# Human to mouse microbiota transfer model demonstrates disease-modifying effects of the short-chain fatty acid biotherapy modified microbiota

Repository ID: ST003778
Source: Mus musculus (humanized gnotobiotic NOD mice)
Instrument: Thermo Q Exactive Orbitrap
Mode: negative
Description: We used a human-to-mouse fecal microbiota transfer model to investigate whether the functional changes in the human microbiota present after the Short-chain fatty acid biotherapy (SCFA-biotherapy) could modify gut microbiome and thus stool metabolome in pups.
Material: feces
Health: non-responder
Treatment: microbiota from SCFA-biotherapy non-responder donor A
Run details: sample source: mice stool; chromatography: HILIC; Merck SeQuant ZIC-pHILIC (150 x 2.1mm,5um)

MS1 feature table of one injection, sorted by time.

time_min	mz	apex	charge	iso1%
9.15	314.1236	8.9e5	-	-
9.15	360.1285	3.6e5	-	-
9.15	112.0528	3.6e5	-	-
9.15	122.0246	3.2e5	-	-
9.15	174.0486	3.1e5	-	-
9.15	333.0282	2.9e5	-	-
9.16	213.0404	1.0e6	-	-
9.16	297.0363	1.0e6	-	-
9.16	120.0453	9.4e5	-	-
9.16	144.0664	9.2e5	-	-
9.16	219.7402	7.6e5	3	34
9.16	174.0408	4.7e5	-	-
9.16	263.0342	4.3e5	-	-
9.16	357.0821	3.7e5	-	-
9.16	331.1617	3.3e5	-	-
9.16	386.1447	2.6e5	-	-
9.18	234.0626	2.3e6	-	-
9.18	148.0766	2.2e6	-	-
9.18	207.0870	1.3e6	-	-
9.18	256.1300	1.0e6	-	-
9.18	222.0778	5.5e5	-	-
9.18	205.0351	5.1e5	-	-
9.18	221.0125	5.0e5	-	-
9.18	267.1349	4.7e5	-	-
9.18	398.1439	3.6e5	-	-
9.18	141.0191	3.2e5	-	-
9.18	247.0277	3.0e5	-	-
9.18	276.1004	2.6e5	-	-
9.18	342.0900	2.6e5	-	-
9.18	215.0922	2.5e5	-	-
9.19	191.0559	2.5e6	-	-
9.19	303.0724	1.4e6	1	17
9.19	211.0279	1.2e6	-	-
9.19	178.0870	6.5e5	-	-
9.19	97.0293	2.5e5	-	-
9.21	206.0459	1.8e6	-	-
9.21	169.0615	4.4e5	-	-
9.21	127.0762	2.7e5	-	-
9.22	191.0018	1.4e6	-	-
9.22	201.0875	6.5e5	-	-
9.22	404.1961	4.7e5	-	-
9.24	307.0496	1.1e6	-	-
9.24	178.0177	6.2e5	-	-
9.24	174.0556	6.0e5	-	-
9.24	198.0406	4.5e5	-	-
9.24	268.0587	4.5e5	-	-
9.24	537.1233	4.4e5	-	-
9.24	291.0537	4.3e5	-	-
9.24	258.0612	3.6e5	-	-
9.24	500.3083	3.5e5	-	-
9.24	388.1232	2.9e5	-	-
9.24	191.0922	2.7e5	-	-
9.24	219.1751	2.5e5	-	-
9.25	135.0561	5.2e5	-	-
9.25	344.1820	4.7e5	-	-
9.25	347.1254	4.6e5	-	-
9.25	149.0809	3.4e5	-	-
9.25	317.0867	3.2e5	-	-
9.25	530.1277	2.5e5	-	-
9.27	387.1403	6.3e5	-	-
9.27	390.0492	5.7e5	-	-
9.27	385.2562	3.7e5	-	-
9.27	356.0984	3.7e5	-	-
9.27	112.0402	3.3e5	-	-
9.27	297.5374	3.2e5	-	-
9.28	236.1036	1.5e6	-	-
9.28	210.0405	9.4e5	-	-
9.28	267.0974	8.1e5	-	-
9.28	251.0229	6.3e5	-	-
9.28	268.0941	4.2e5	-	-
9.30	184.0613	2.2e6	-	-
9.30	179.0460	1.7e6	-	-
9.30	182.0457	1.4e6	-	-
9.30	167.0017	7.7e5	-	-
9.30	191.0823	6.7e5	-	-
9.30	331.1184	5.1e5	-	-
9.30	282.0613	3.9e5	-	-
9.30	284.1256	3.3e5	-	-
9.30	228.0511	3.3e5	-	-
9.30	187.0488	3.2e5	-	-
9.30	162.0770	2.8e5	-	-
9.30	137.0354	2.8e5	-	-
9.30	217.0819	2.5e5	-	-
9.30	511.1565	2.4e5	-	-
9.31	235.0698	1.4e6	-	-
9.31	597.1447	8.2e5	-	-
9.31	195.0772	7.5e5	-	-
9.31	248.0563	5.4e5	-	-
9.31	147.0569	5.2e5	-	-
9.31	216.0775	4.6e5	-	-
9.31	253.0360	2.8e5	-	-
9.31	123.0324	2.6e5	-	-
9.33	190.0177	1.8e6	-	-
9.33	239.1032	7.2e5	-	-
9.33	185.1055	4.4e5	-	-
9.33	121.0405	3.8e5	-	-
9.33	335.0604	2.9e5	-	-
9.34	238.0830	1.4e6	-	-
9.34	298.0692	5.7e5	-	-
9.34	123.0562	4.7e5	-	-
9.34	359.0972	4.1e5	-	-
9.34	243.0983	2.7e5	-	-
9.36	131.0347	1.0e6	-	-
9.36	326.0878	4.1e5	-	-
9.36	380.1342	2.5e5	-	-
9.36	339.1197	2.5e5	-	-
9.38	166.0177	2.3e6	-	-
9.38	216.0508	1.4e6	-	-
9.38	223.1083	1.4e6	-	-
9.38	399.0820	5.2e5	2	41
9.38	204.0329	3.1e5	-	-
9.38	376.1031	2.9e5	-	-
9.38	295.0813	2.5e5	-	-
9.39	121.0581	1.1e6	-	-
9.39	150.0558	8.7e5	-	-
9.39	584.3763	3.9e5	-	-
9.39	273.1339	3.4e5	-	-
9.39	265.1191	3.2e5	-	-
9.39	353.1350	3.1e5	-	-
9.39	344.1340	2.5e5	-	-
9.41	276.0731	1.6e6	-	-
9.41	371.2181	1.1e6	-	-
9.41	173.0928	6.3e5	-	-
9.41	195.0325	3.6e5	-	-
9.41	200.0926	2.5e5	-	-
9.42	116.0715	7.4e5	-	-
9.42	249.0979	5.3e5	-	-
9.42	195.0662	4.2e5	-	-
9.42	159.0772	3.9e5	-	-
9.42	151.0511	3.1e5	-	-
9.42	377.1552	2.9e5	-	-
9.44	332.0773	1.5e6	1	23
9.44	121.0293	8.8e5	-	-
9.44	225.0401	5.3e5	-	-
9.44	340.1393	3.4e5	-	-
9.44	358.1502	3.1e5	-	-
9.44	181.0980	2.9e5	-	-
9.45	273.0613	1.6e6	-	-
9.45	173.0646	7.0e5	-	-
9.45	153.0374	5.5e5	-	-
9.47	323.1371	1.8e6	-	-
9.47	345.0982	9.8e5	-	-
9.47	227.0224	5.3e5	-	-
9.47	277.0380	4.0e5	-	-
9.47	381.1310	3.2e5	-	-
9.47	182.0943	2.7e5	-	-
9.48	204.0510	1.2e6	-	-
9.48	213.0878	1.1e6	-	-
9.48	144.1027	6.4e5	-	-
9.48	240.0277	6.2e5	-	-
9.48	229.0826	6.1e5	-	-
9.48	389.1072	6.0e5	-	-
9.48	271.1301	3.9e5	-	-
9.48	184.0716	3.4e5	-	-
9.48	318.1190	3.1e5	-	-
9.48	291.0717	3.0e5	-	-
9.48	383.0980	2.8e5	-	-
9.50	126.0195	1.4e6	-	-
9.50	145.0504	7.4e5	-	-
9.50	283.0647	4.7e5	-	-
9.50	214.1195	4.5e5	-	-
9.50	201.0225	2.9e5	-	-
9.50	334.1406	2.7e5	-	-
9.50	169.0980	2.6e5	-	-
9.50	677.4954	2.6e5	-	-
9.51	267.0492	8.0e5	-	-
9.51	87.0449	4.0e5	-	-
9.51	290.0968	3.3e5	-	-
9.51	407.1120	3.1e5	-	-
9.51	269.1137	2.7e5	-	-
9.51	259.0937	2.6e5	-	-
9.53	246.0980	2.0e6	-	-
9.53	160.0613	1.8e6	-	-
9.53	221.0453	1.0e6	-	-
9.53	123.0449	9.2e5	-	-
9.53	260.0769	3.6e5	-	-
9.53	324.1392	2.9e5	-	-
9.53	158.0820	2.9e5	-	-
9.53	379.1222	2.8e5	-	-
9.54	164.0577	1.8e6	-	-
9.54	196.0282	9.7e5	-	-
9.54	358.1128	6.8e5	-	-
9.54	401.1343	5.8e5	-	-
9.54	306.0990	5.1e5	-	-
9.54	222.9915	5.0e5	-	-
9.54	279.1343	4.0e5	-	-
9.54	337.1400	3.8e5	-	-
9.54	392.1458	3.6e5	-	-
9.54	300.0720	3.0e5	-	-
9.54	110.0245	2.9e5	-	-
9.54	174.0486	2.8e5	-	-
9.54	287.1496	2.5e5	-	-
9.56	183.0659	2.4e6	-	-
9.56	187.0247	6.3e5	-	-
9.56	453.1007	2.7e5	-	-
9.56	313.1127	2.6e5	-	-
9.57	403.1715	2.5e6	1	22
9.57	208.0282	1.7e6	-	-
9.57	176.0562	9.1e5	-	-
9.57	302.0874	8.7e5	-	-
9.57	356.1475	6.0e5	-	-
9.57	160.0330	4.0e5	-	-
9.57	402.1384	3.8e5	-	-
9.57	335.1238	3.7e5	-	-
9.57	338.0884	3.5e5	-	-
9.57	278.0682	3.5e5	-	-
9.57	169.0616	2.6e5	-	-
9.59	203.1035	1.4e6	-	-
9.59	350.1079	7.7e5	-	-
9.59	233.0122	6.9e5	-	-
9.59	234.0878	3.6e5	-	-
9.59	343.1503	3.5e5	-	-
9.59	230.0751	3.3e5	-	-
9.59	293.0335	2.9e5	-	-
9.59	281.0880	2.8e5	-	-
9.59	278.0964	2.8e5	-	-
9.60	142.0871	8.5e5	-	-
9.60	276.0503	7.5e5	-	-
9.60	256.0938	6.4e5	-	-
9.60	308.1614	4.7e5	-	-
9.60	397.1607	2.5e5	-	-
9.60	320.0791	2.5e5	-	-
9.62	133.0504	2.1e6	-	-
9.62	209.0544	1.5e6	-	-
9.62	307.1294	1.3e6	1	23
9.62	214.0355	6.1e5	-	-
9.63	175.0245	1.7e6	-	-
9.63	282.1098	1.2e6	-	-
9.63	329.1029	5.0e5	-	-
9.63	262.1293	4.7e5	-	-
9.63	229.0977	4.3e5	-	-
9.63	707.3344	2.7e5	-	-
9.65	357.2501	1.3e6	-	-
9.65	236.0561	1.2e6	-	-
9.65	206.0126	4.8e5	-	-
9.65	246.0609	4.3e5	-	-
9.65	317.1028	2.8e5	-	-
9.65	331.1620	2.8e5	-	-
9.65	479.2864	2.5e5	-	-
9.66	198.0880	8.2e5	-	-
9.66	184.0248	7.0e5	-	-
9.66	110.9577	5.1e5	-	-
9.66	140.0351	4.3e5	-	-
9.66	434.1677	4.3e5	-	-
9.66	205.0909	2.5e5	-	-
9.68	191.0017	1.9e6	-	-
9.68	211.0279	1.2e6	-	-
9.68	234.0981	8.4e5	-	-
9.68	449.1300	6.7e5	-	-
9.68	398.0739	4.9e5	-	-
9.68	206.9804	3.8e5	-	-
9.68	256.1185	3.7e5	-	-
9.68	503.2459	3.5e5	-	-
9.68	191.0196	3.5e5	-	-
9.68	179.1075	2.9e5	-	-
9.68	180.9810	2.5e5	-	-
9.69	231.1236	1.3e6	-	-
9.69	367.1501	3.2e5	-	-
9.69	440.1413	2.7e5	-	-
9.71	245.0931	1.7e6	-	-
9.71	356.0984	4.1e5	-	-
9.71	236.0674	3.6e5	-	-
9.71	262.0386	3.4e5	-	-
9.71	413.1561	2.8e5	-	-
9.71	395.1453	2.8e5	-	-
9.72	273.0804	5.0e5	-	-
9.72	220.0636	3.9e5	-	-
9.72	358.2534	2.8e5	-	-
9.74	154.0508	2.5e6	-	-
9.74	176.9860	6.3e5	-	-
9.74	276.0869	3.0e5	-	-
9.75	375.1196	5.0e5	-	-
9.75	477.1286	3.3e5	-	-
9.75	181.0617	2.7e5	-	-
9.75	408.1764	2.5e5	-	-
9.77	254.1025	1.1e6	-	-
9.77	193.0173	7.5e5	-	-
9.77	382.1142	3.2e5	-	-
9.77	160.0401	3.2e5	-	-
9.77	268.0462	3.1e5	-	-
9.77	459.1140	3.1e5	-	-
9.77	185.1055	3.0e5	-	-
9.77	219.1751	2.9e5	-	-
9.78	258.0513	1.6e6	-	-
9.78	143.0347	1.6e6	-	-
9.78	111.0449	3.0e5	-	-
9.78	381.1654	2.7e5	-	-
9.78	317.0856	2.5e5	-	-
9.80	412.1234	8.1e5	-	-
9.80	342.1668	7.9e5	-	-
9.80	347.1131	3.3e5	-	-
9.80	182.0944	2.7e5	-	-
9.81	451.0655	1.0e6	1	27
9.81	291.1090	6.4e5	-	-
9.81	194.0455	3.7e5	-	-
9.83	253.0829	1.4e6	-	-
9.83	220.0823	8.6e5	-	-
9.83	349.1130	4.1e5	-	-
9.85	282.0284	4.1e5	-	-
9.85	112.0232	3.5e5	-	-
9.85	563.1391	3.5e5	-	-
9.85	279.0384	3.2e5	-	-
9.85	567.1338	2.8e5	-	-
9.85	216.0334	2.6e5	-	-
9.86	243.0617	2.5e6	1	10
9.86	251.1030	8.8e5	-	-
9.86	334.1141	8.1e5	-	-
9.86	397.1259	5.7e5	-	-
9.86	198.0404	4.7e5	-	-
9.86	390.1388	2.5e5	-	-
9.88	303.1567	1.0e6	-	-
9.88	181.0174	5.3e5	-	-
9.88	386.1448	3.5e5	-	-
9.88	156.0776	2.9e5	-	-
9.88	137.0241	2.6e5	-	-
9.88	239.1033	2.5e5	-	-
9.88	249.0071	2.5e5	-	-
9.89	265.0446	5.4e5	-	-
9.89	147.0449	5.2e5	-	-
9.89	306.0575	5.0e5	-	-
9.89	196.9924	4.1e5	-	-
9.89	271.0454	3.0e5	-	-
9.91	184.0725	6.5e5	-	-
9.91	336.1080	6.2e5	-	-
9.91	149.0453	4.5e5	-	-
9.91	279.1087	3.3e5	-	-
9.91	363.1190	2.9e5	-	-
9.91	208.0614	2.6e5	-	-
9.91	318.1187	2.5e5	-	-
9.92	174.0986	2.4e6	-	-
9.92	259.1182	1.2e6	-	-
9.92	170.0456	5.9e5	-	-
9.92	196.0001	5.7e5	-	-
9.92	421.2447	3.9e5	-	-
9.92	186.9705	3.2e5	-	-
9.94	167.0347	1.3e6	-	-
9.94	292.1037	1.2e6	-	-
9.94	123.0450	7.5e5	-	-
9.94	261.1343	5.1e5	-	-
9.94	237.0873	3.6e5	-	-
9.94	339.1192	3.6e5	-	-
9.94	497.1863	3.3e5	-	-
9.94	360.1280	3.1e5	-	-
9.94	270.1098	2.9e5	-	-
9.94	366.1190	2.7e5	-	-
9.94	228.0510	2.6e5	-	-
9.95	408.1150	1.7e6	1	27
9.95	215.1033	4.5e5	-	-
9.95	300.1562	3.4e5	-	-
9.95	120.0501	2.6e5	-	-
9.95	114.0194	2.5e5	-	-
9.97	147.0297	2.0e6	-	-
9.97	323.0769	1.9e6	1	19
9.97	129.0192	8.1e5	-	-
9.97	171.0296	7.3e5	-	-
9.97	193.0501	7.1e5	-	-
9.97	282.0969	4.6e5	-	-
9.97	365.1529	3.3e5	-	-
9.97	380.0984	3.1e5	-	-
9.98	275.1011	2.1e6	-	-
9.98	362.1170	1.1e6	-	-
9.98	158.0456	9.8e5	-	-
9.98	207.0286	4.6e5	-	-
9.98	365.1959	3.6e5	-	-
9.98	421.1607	3.5e5	-	-
9.98	325.1401	3.3e5	-	-
9.98	99.0086	2.9e5	-	-
9.98	394.1132	2.8e5	-	-
9.98	90.0275	2.7e5	-	-
10.00	387.1081	9.9e5	-	-
10.00	207.0169	8.5e5	-	-
10.00	265.1189	7.8e5	-	-
10.00	263.0226	6.2e5	-	-
10.00	248.0566	3.8e5	-	-
10.00	281.0666	2.6e5	-	-
10.01	201.1130	2.1e6	1	13
10.01	206.9805	7.9e5	-	-
10.01	461.1232	4.9e5	-	-
10.01	270.0609	4.8e5	-	-
10.01	206.9701	4.4e5	-	-
10.01	236.0855	3.6e5	-	-
10.01	215.0664	3.4e5	-	-
10.01	205.0504	2.7e5	-	-
10.03	173.0816	9.0e5	-	-
10.03	122.0659	8.4e5	-	-
10.03	379.1497	7.4e5	-	-
10.03	412.0544	4.2e5	-	-
10.03	305.1602	3.6e5	-	-
10.03	287.0229	3.4e5	-	-
10.03	429.1980	2.9e5	-	-
10.03	334.0597	2.6e5	-	-
10.04	407.1321	3.1e5	-	-
10.04	301.1517	2.8e5	-	-
10.04	412.1707	2.5e5	-	-
10.06	198.0769	2.1e6	1	10
10.06	228.9784	1.7e6	-	-
10.06	201.0514	1.1e6	-	-
10.06	659.3315	7.4e5	1	37
10.06	100.0528	4.6e5	-	-
10.06	326.0877	3.1e5	-	-
